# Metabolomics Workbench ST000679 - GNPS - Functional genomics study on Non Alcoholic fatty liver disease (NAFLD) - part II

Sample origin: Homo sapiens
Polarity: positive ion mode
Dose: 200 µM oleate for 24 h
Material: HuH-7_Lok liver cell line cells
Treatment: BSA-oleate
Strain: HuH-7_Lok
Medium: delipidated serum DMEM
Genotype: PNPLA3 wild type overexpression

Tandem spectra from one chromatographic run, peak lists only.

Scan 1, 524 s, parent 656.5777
	281.016/2
	309.048/5
	355.285/6
	356.322/1
	369.298/2
	383.317/22
	397.338/2
	411.353/13
	439.381/32
	467.390/2
	467.415/5
	495.439/16
	523.470/7
	551.506/2
	551.531/2
	579.367/2
	579.527/5
	591.363/2
	591.384/5
	621.426/3
	621.548/3
	621.580/16
	638.626/1
	638.641/1
	639.409/1
	639.452/2
	639.581/1
	656.585/100

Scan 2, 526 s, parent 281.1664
	65.040/1
	121.030/4
	122.032/4
	123.033/3
	127.090/1
	149.023/55
	150.026/85
	151.028/100
	198.124/1
	205.085/4
	206.090/7
	207.093/17
	281.165/26

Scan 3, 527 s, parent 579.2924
	301.142/100
	579.298/18

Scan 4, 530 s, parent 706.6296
	184.072/42
	289.258/6
	331.296/8
	339.294/5
	341.307/25
	353.296/4
	355.327/4
	383.320/12
	393.333/4
	395.357/4
	405.338/25
	407.347/4
	419.358/6
	453.217/11
	454.215/4
	579.357/8
	580.363/35
	629.530/4
	629.567/4
	638.639/4
	647.539/4
	647.561/7
	647.587/5
	648.566/12
	671.597/100
	689.584/12
	689.609/25
	689.647/5

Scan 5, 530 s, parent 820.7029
	221.046/1
	473.328/1
	493.391/14
	495.415/1
	521.420/20
	523.459/1
	547.450/2
	549.441/2
	549.474/2
	549.498/2
	603.535/5
	631.565/10
	635.592/1
	648.563/1
	678.659/1
	679.557/1
	679.646/7
	733.556/1
	743.619/2
	760.496/2
	760.571/3
	761.648/1
	762.570/1
	762.602/1
	785.659/4
	803.562/1
	803.681/7
	820.697/100

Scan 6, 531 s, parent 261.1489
	67.055/2
	98.976/100
	99.974/11
	139.999/41
	141.002/42
	141.036/10
	158.017/4
	158.993/35
	159.036/32
	159.994/9
	160.006/7
	160.040/37
	200.933/16
	201.037/8
	201.070/16
	208.139/16
	208.174/4
	219.101/4
	226.176/25
	244.092/4

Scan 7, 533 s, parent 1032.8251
	313.277/2
	341.307/1
	577.520/100
	579.533/14
	605.549/66
	672.610/2
	715.534/1
	937.578/1
	972.836/1
	997.764/5
	997.798/8
	1015.807/17
	1032.813/66

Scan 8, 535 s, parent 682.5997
	327.279/3
	327.294/5
	355.274/3
	355.303/4
	381.310/8
	383.315/36
	395.348/8
	409.331/17
	411.346/4
	439.373/2
	441.232/2
	465.397/3
	496.268/4
	497.272/7
	552.334/8
	553.325/3
	553.352/8
	577.523/23
	605.542/5
	605.565/3
	608.397/6
	609.410/23
	646.643/3
	647.600/21
	664.674/20
	665.464/87
	673.625/8
	682.607/100

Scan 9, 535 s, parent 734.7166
	59.062/7
	184.073/23
	185.077/1
	381.307/2
	418.362/1
	435.335/1
	463.378/4
	478.433/1
	491.409/6
	493.424/1
	517.404/1
	519.441/3
	547.468/1
	549.479/1
	573.478/1
	601.514/1
	609.266/2
	615.631/2
	632.623/2
	633.630/3
	633.653/5
	635.647/1
	658.653/5
	669.377/1
	676.656/2
	717.639/2
	732.376/1
	734.713/100

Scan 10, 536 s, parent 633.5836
	252.268/11
	253.271/7
	264.268/100
	265.271/81
	282.279/14
	283.282/12
	369.392/3
	603.627/8
	615.626/35

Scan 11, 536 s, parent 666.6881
	59.063/7
	265.258/2
	273.255/2
	282.289/2
	311.297/1
	339.286/15
	341.303/15
	342.292/1
	342.315/2
	365.304/3
	365.321/1
	367.320/13
	383.328/2
	384.330/1
	497.278/2
	551.508/18
	554.325/2
	609.388/1
	610.417/3
	630.661/1
	631.570/71
	631.629/1
	648.590/1
	648.621/3
	648.651/5
	649.577/5
	649.652/1
	666.686/100

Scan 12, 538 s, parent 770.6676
	184.071/4
	271.252/3
	313.276/7
	339.286/10
	339.308/3
	341.286/2
	341.304/5
	395.338/2
	443.334/2
	471.367/4
	471.391/3
	497.392/2
	497.426/2
	603.517/2
	603.556/3
	627.517/2
	628.543/10
	629.547/92
	671.562/2
	705.482/7
	711.437/2
	735.505/11
	735.635/45
	735.681/3
	752.690/2
	753.509/6
	753.640/59
	770.658/100

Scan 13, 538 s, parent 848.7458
	309.281/3
	531.446/1
	547.452/2
	548.459/2
	549.442/2
	549.490/15
	559.484/1
	561.473/3
	563.507/2
	566.464/1
	575.498/17
	576.502/2
	577.516/11
	603.516/2
	603.538/4
	723.344/2
	761.562/1
	761.596/4
	788.465/1
	788.565/2
	790.623/1
	813.526/1
	813.691/11
	813.748/1
	830.701/1
	830.733/3
	831.716/1
	848.747/100

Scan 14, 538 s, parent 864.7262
	311.257/1
	337.275/1
	339.291/2
	546.453/1
	547.469/18
	548.470/1
	549.484/8
	564.466/1
	565.353/1
	565.483/10
	573.487/1
	575.503/18
	576.508/2
	577.514/3
	582.452/1
	591.367/1
	592.502/1
	593.508/1
	601.521/2
	603.538/7
	619.530/1
	725.578/2
	811.695/1
	829.725/24
	847.744/13
	864.729/100

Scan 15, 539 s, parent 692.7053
	59.063/8
	121.100/1
	184.070/1
	279.283/1
	301.143/18
	302.145/11
	317.285/1
	339.294/1
	341.317/2
	365.311/1
	369.337/1
	391.327/3
	393.330/1
	413.267/38
	414.270/58
	551.498/2
	577.519/25
	634.659/2
	657.560/2
	657.587/6
	657.635/1
	672.667/1
	674.665/9
	674.702/1
	675.525/1
	675.578/2
	675.611/2
	692.701/100

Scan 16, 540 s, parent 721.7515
	59.062/2
	88.114/2
	313.277/2
	339.289/11
	340.293/9
	347.295/1
	367.322/2
	368.326/2
	393.334/2
	394.342/2
	397.275/25
	421.367/11
	422.334/2
	422.370/14
	447.386/2
	448.394/2
	450.402/1
	580.542/1
	604.542/5
	634.660/1
	685.623/1
	686.618/100
	704.630/14
	721.759/6

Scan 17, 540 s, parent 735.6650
	59.064/17
	102.131/8
	184.072/69
	185.075/28
	381.298/13
	382.311/15
	409.345/14
	410.344/22
	435.350/12
	436.347/15
	436.371/5
	464.378/13
	466.420/10
	491.412/16
	492.407/8
	492.420/6
	520.451/7
	548.495/5
	616.631/6
	630.550/23
	630.574/16
	634.646/100
	658.667/11
	672.654/11
	675.529/10
	717.665/4
	718.606/9
	718.630/6

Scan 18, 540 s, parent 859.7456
	184.072/1
	248.204/1
	549.490/1
	559.440/1
	560.469/14
	577.519/23
	586.485/7
	588.502/1
	614.537/1
	617.469/1
	674.656/1
	718.678/1
	729.568/2
	743.590/1
	841.679/1
	841.702/1
	842.698/1
	857.022/1
	859.742/100

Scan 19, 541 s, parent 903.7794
	59.062/2
	184.071/1
	603.533/10
	604.539/19
	868.771/1
	886.821/1
	903.787/100

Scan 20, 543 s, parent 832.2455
	147.067/1
	184.072/2
	207.033/1
	221.083/5
	266.994/2
	281.051/7
	341.014/2
	341.032/1
	355.071/20
	400.992/1
	415.036/2
	429.095/4
	503.117/5
	514.333/1
	549.497/1
	577.123/1
	674.596/1
	691.644/1
	691.677/1
	754.600/1
	772.612/4
	772.649/1
	773.524/2
	814.783/1
	815.223/1
	815.584/1
	815.690/2
	832.242/100

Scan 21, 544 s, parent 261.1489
	55.058/10
	98.974/100
	99.975/39
	99.984/13
	140.001/36
	141.004/36
	158.992/16
	159.029/5
	160.030/38
	160.040/19
	200.063/31
	200.971/25
	201.070/18
	201.108/18
	220.069/6

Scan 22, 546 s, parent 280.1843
	93.034/1
	121.029/5
	122.031/4
	149.024/99
	150.027/100
	205.086/6
	206.090/16

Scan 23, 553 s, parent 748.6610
	184.076/17
	264.268/18
	423.362/23
	424.394/10
	425.384/10
	449.364/29
	465.409/10
	466.462/22
	477.396/13
	479.413/8
	493.422/14
	494.470/14
	494.486/15
	494.510/10
	507.462/10
	512.520/10
	519.445/12
	522.524/42
	575.499/9
	607.569/19
	629.548/22
	671.400/10
	680.604/29
	680.629/62
	713.615/11
	713.639/9
	730.712/100
	731.626/13

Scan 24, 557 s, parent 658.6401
	360.352/15
	640.631/100
	658.645/16

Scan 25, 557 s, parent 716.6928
	59.062/16
	385.008/1
	575.506/11
	601.520/3
	609.261/2
	681.616/1
	699.461/1
	699.594/5
	714.327/1
	714.425/1
	716.690/100

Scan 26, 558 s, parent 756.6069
	184.072/2
	236.238/5
	262.252/1
	264.268/15
	280.265/1
	337.242/9
	372.366/1
	397.294/1
	416.309/1
	474.468/10
	483.363/1
	500.479/1
	502.499/7
	551.504/2
	573.491/2
	615.532/1
	696.451/1
	696.588/17
	697.481/2
	739.577/1
	739.688/1
	756.603/100

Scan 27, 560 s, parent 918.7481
	265.250/2
	337.277/3
	339.291/15
	527.485/1
	545.492/1
	573.487/2
	575.504/3
	577.524/2
	600.510/1
	601.519/79
	603.535/95
	604.535/2
	605.548/3
	617.533/1
	618.519/3
	619.531/50
	621.550/1
	629.547/2
	631.567/2
	636.499/2
	855.760/1
	865.777/3
	883.776/100
	900.824/1
	901.788/55

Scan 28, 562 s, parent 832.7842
	59.061/2
	231.175/3
	285.244/4
	311.258/5
	313.270/3
	339.288/9
	515.412/2
	521.452/45
	533.423/4
	543.440/2
	545.456/2
	547.475/14
	549.487/100
	550.487/5
	561.455/6
	569.449/2
	575.502/9
	576.514/7
	577.523/5
	578.525/5
	587.463/5
	603.538/4
	677.532/2
	773.511/2
	797.667/7
	814.735/3
	815.677/20
	815.732/4

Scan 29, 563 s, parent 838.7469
	313.271/2
	521.264/1
	521.437/1
	521.464/2
	523.472/9
	537.458/2
	539.469/1
	547.481/2
	549.491/6
	551.501/20
	565.484/39
	577.516/11
	578.519/1
	579.521/2
	593.518/16
	605.560/1
	653.542/3
	761.508/7
	761.546/1
	773.543/5
	778.578/2
	778.656/2
	779.561/1
	791.547/5
	803.719/1
	821.717/3
	821.745/1
	838.744/100

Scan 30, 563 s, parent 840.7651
	239.237/1
	313.276/3
	521.444/1
	521.466/3
	523.474/5
	525.479/3
	549.487/82
	551.504/100
	552.509/2
	553.514/3
	565.499/2
	566.482/3
	566.506/1
	567.491/6
	567.513/3
	577.519/4
	578.519/1
	579.528/3
	595.546/1
	607.575/1
	763.492/1
	782.569/1
	793.552/1
	805.609/2
	805.731/13
	823.735/16
	837.883/1
	840.758/97

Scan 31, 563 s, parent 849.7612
	88.113/1
	313.274/2
	549.487/66
	550.438/1
	550.491/11
	551.491/1
	551.510/1
	567.488/3
	575.505/27
	576.507/6
	577.516/77
	578.503/1
	578.525/6
	579.526/1
	592.506/1
	593.500/1
	603.524/1
	604.524/3
	604.567/2
	605.545/1
	724.362/1
	762.602/1
	767.611/3
	831.744/27
	832.683/1
	832.736/3
	832.784/1
	849.768/100

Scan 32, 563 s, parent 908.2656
	59.063/4
	263.238/3
	265.249/2
	313.275/5
	339.288/4
	341.016/3
	355.072/6
	356.074/3
	357.070/3
	429.093/7
	431.092/6
	467.372/6
	475.377/3
	575.504/42
	577.521/89
	591.502/25
	601.524/32
	604.533/3
	605.552/3
	617.514/26
	731.621/9
	839.744/3
	855.762/5
	857.763/46
	873.726/3
	873.763/10
	890.801/3
	908.263/100

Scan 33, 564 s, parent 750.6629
	88.113/10
	245.189/2
	423.361/12
	451.379/13
	453.403/3
	465.394/3
	477.401/2
	479.409/15
	481.418/2
	491.407/1
	493.427/5
	494.494/4
	505.425/5
	507.441/8
	512.506/2
	519.439/5
	521.453/3
	522.525/13
	533.461/5
	535.477/5
	540.534/5
	547.469/3
	575.495/2
	603.529/2
	732.724/6
	733.647/2
	748.358/1
	750.666/100

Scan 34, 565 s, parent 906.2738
	59.063/29
	221.085/28
	281.049/36
	295.104/9
	339.293/8
	341.017/32
	355.070/87
	429.089/98
	503.109/18
	575.506/33
	577.528/21
	588.500/13
	589.518/79
	603.534/50
	604.543/19
	605.542/25
	606.508/15
	606.534/10
	607.500/21
	607.547/8
	615.521/8
	617.548/14
	629.556/18
	870.759/19
	871.758/100
	888.794/12
	889.216/8
	889.776/41

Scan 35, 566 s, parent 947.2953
	59.061/5
	71.064/1
	88.110/1
	577.537/1
	601.500/1
	601.524/3
	602.497/1
	602.524/3
	603.523/2
	603.543/2
	604.546/3
	630.544/1
	632.555/1
	643.523/1
	717.598/1
	880.499/1
	884.795/1
	887.438/1
	911.759/1
	912.587/1
	930.793/1
	944.756/2
	947.291/100

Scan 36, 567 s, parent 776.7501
	256.261/1
	266.282/2
	284.293/2
	302.311/2
	476.483/2
	477.389/2
	477.406/1
	479.411/3
	491.410/2
	494.492/25
	504.511/2
	505.427/7
	507.436/2
	512.503/8
	519.441/3
	521.456/3
	522.525/24
	531.445/1
	533.454/4
	535.467/1
	538.510/1
	540.534/7
	547.472/2
	559.476/1
	561.487/2
	566.551/1
	758.739/21
	776.750/100

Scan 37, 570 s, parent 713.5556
	123.117/3
	155.135/3
	183.177/3
	197.082/11
	237.109/3
	412.342/4
	439.382/33
	440.379/47
	467.414/52
	468.413/77
	494.856/2
	495.444/40
	496.446/100
	523.477/14
	524.471/27
	524.498/10
	551.484/2
	551.506/6
	552.510/13
	580.543/5
	678.631/2
	713.556/72

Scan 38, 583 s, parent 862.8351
	59.063/23
	88.113/11
	102.126/5
	313.275/7
	314.278/5
	339.286/10
	340.292/6
	523.469/8
	547.462/8
	549.484/71
	550.490/48
	551.497/52
	553.503/7
	563.468/51
	575.504/64
	577.520/100
	578.523/56
	579.527/71
	589.486/15
	591.500/16
	603.533/51
	707.580/6
	743.638/5
	761.595/12
	804.780/17
	827.679/7
	827.713/16
	845.721/62

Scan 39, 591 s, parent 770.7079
	341.303/1
	468.418/2
	469.420/4
	470.417/4
	471.423/2
	493.425/1
	494.436/2
	495.433/5
	496.439/9
	497.446/10
	498.451/8
	499.452/5
	522.460/3
	523.466/6
	524.468/10
	525.476/9
	526.485/4
	527.489/2
	550.487/1
	551.494/5
	552.498/7
	553.497/6
	555.514/1
	580.527/1
	627.536/1
	628.538/1
	629.546/19
	770.702/100

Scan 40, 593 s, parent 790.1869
	184.076/15
	211.200/9
	264.261/10
	265.279/6
	311.248/4
	311.263/6
	467.410/6
	491.405/20
	491.433/8
	493.422/11
	517.413/14
	519.445/22
	521.454/57
	523.461/14
	535.471/6
	545.441/10
	547.469/25
	549.505/24
	551.490/20
	573.474/9
	573.503/5
	605.515/4
	605.534/14
	605.558/27
	605.587/6
	649.524/100
	732.574/14
	747.484/5

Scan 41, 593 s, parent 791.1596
	184.075/7
	239.232/10
	252.266/10
	491.427/11
	493.427/81
	495.438/38
	519.430/44
	519.459/30
	520.433/9
	521.452/100
	522.454/39
	523.489/7
	545.463/11
	547.466/97
	548.478/46
	549.470/8
	549.498/70
	575.498/50
	577.512/31
	605.556/18
	606.540/12
	606.572/36
	650.521/70
	650.552/10
	773.760/14
	773.806/56
	773.870/14
	775.721/5

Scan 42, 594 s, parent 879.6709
	548.481/1
	575.507/1
	577.520/2
	578.524/2
	579.546/1
	580.537/2
	603.537/3
	604.538/9
	606.548/2
	615.591/1
	797.662/100
	811.687/1
	862.706/1
	879.677/76

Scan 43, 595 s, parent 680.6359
	149.133/1
	191.177/1
	203.180/1
	327.299/1
	383.148/1
	409.382/5
	439.204/3
	495.268/16
	551.330/22
	607.390/30
	663.454/100
	680.632/27

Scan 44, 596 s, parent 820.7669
	311.259/3
	312.261/4
	339.289/3
	340.293/5
	495.438/3
	519.444/22
	520.446/60
	521.451/73
	522.462/48
	523.466/49
	546.462/8
	547.472/36
	548.478/85
	549.482/100
	550.493/18
	551.496/20
	573.486/7
	574.493/22
	575.500/43
	576.509/49
	577.512/64
	602.523/10
	603.531/20
	604.543/16
	605.544/25
	785.693/5
	803.709/28
	818.112/5

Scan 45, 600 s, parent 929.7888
	102.128/5
	449.288/3
	461.364/5
	487.375/6
	489.357/2
	505.352/3
	559.408/3
	577.519/3
	589.451/3
	599.501/8
	604.542/5
	629.544/4
	630.552/10
	658.514/30
	671.528/7
	727.585/15
	741.603/13
	742.609/42
	743.615/17
	769.600/2
	770.632/14
	771.614/100
	787.605/51
	799.642/8
	815.633/7
	855.745/5
	883.738/52
	927.730/20

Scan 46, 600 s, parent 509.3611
	79.055/2
	95.081/2
	109.097/1
	135.120/2
	145.103/2
	149.131/2
	177.168/3
	181.093/2
	187.155/2
	197.080/40
	211.095/1
	223.111/1
	231.107/2
	237.107/3
	245.115/1
	257.226/2
	299.166/2
	299.258/2
	301.193/2
	313.285/2
	341.213/3
	427.289/3
	477.331/5
	491.341/4
	491.368/3
	492.438/2
	507.741/4
	509.364/100

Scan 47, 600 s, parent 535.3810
	159.111/1
	161.137/1
	163.150/2
	175.149/2
	181.082/2
	187.156/1
	189.161/3
	191.177/1
	197.080/29
	203.177/3
	211.097/3
	213.162/1
	217.086/1
	217.199/2
	219.102/1
	235.097/2
	237.118/3
	263.129/2
	265.154/2
	283.242/3
	285.258/2
	339.190/1
	371.230/2
	425.256/1
	503.344/4
	517.365/3
	518.355/1
	535.379/100

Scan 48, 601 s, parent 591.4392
	123.115/1
	149.130/1
	163.147/2
	177.160/1
	181.086/1
	197.081/12
	217.198/1
	233.116/1
	237.105/1
	237.119/1
	245.126/1
	248.201/1
	271.235/1
	289.175/1
	313.286/1
	325.296/1
	347.220/1
	481.344/1
	521.361/1
	541.405/1
	545.419/1
	559.400/1
	559.438/1
	573.425/8
	573.454/1
	574.393/3
	574.415/4
	591.441/100

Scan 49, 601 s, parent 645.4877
	109.100/1
	121.104/1
	133.082/1
	135.129/1
	149.126/1
	151.078/1
	159.121/1
	189.126/1
	197.080/18
	197.093/3
	198.086/1
	211.098/1
	217.194/2
	231.208/1
	237.113/3
	243.216/1
	393.354/1
	435.397/1
	435.420/2
	441.305/1
	459.297/1
	509.363/2
	509.404/3
	549.408/1
	563.467/3
	563.483/2
	613.453/3
	645.493/100

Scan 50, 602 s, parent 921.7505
	293.228/3
	294.229/2
	311.241/8
	312.246/5
	339.290/3
	340.291/2
	574.493/2
	575.504/62
	576.509/100
	577.515/3
	578.525/4
	594.518/2
	602.522/2
	604.548/2
	605.552/2
	606.561/4
	619.528/2
	620.538/5
	621.490/16
	622.494/32
	648.570/3
	649.518/12
	650.524/27
	886.772/2
	904.752/29
	918.822/3

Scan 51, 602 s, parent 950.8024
	265.254/1
	339.290/1
	367.244/1
	381.299/1
	383.245/1
	449.362/1
	463.380/1
	464.386/1
	465.397/2
	491.375/3
	493.390/19
	509.385/8
	521.422/1
	537.419/1
	601.523/3
	603.536/11
	605.530/1
	619.529/6
	633.590/1
	679.575/2
	763.671/3
	773.635/2
	774.658/7
	791.666/1
	792.675/1
	808.653/1
	950.804/100
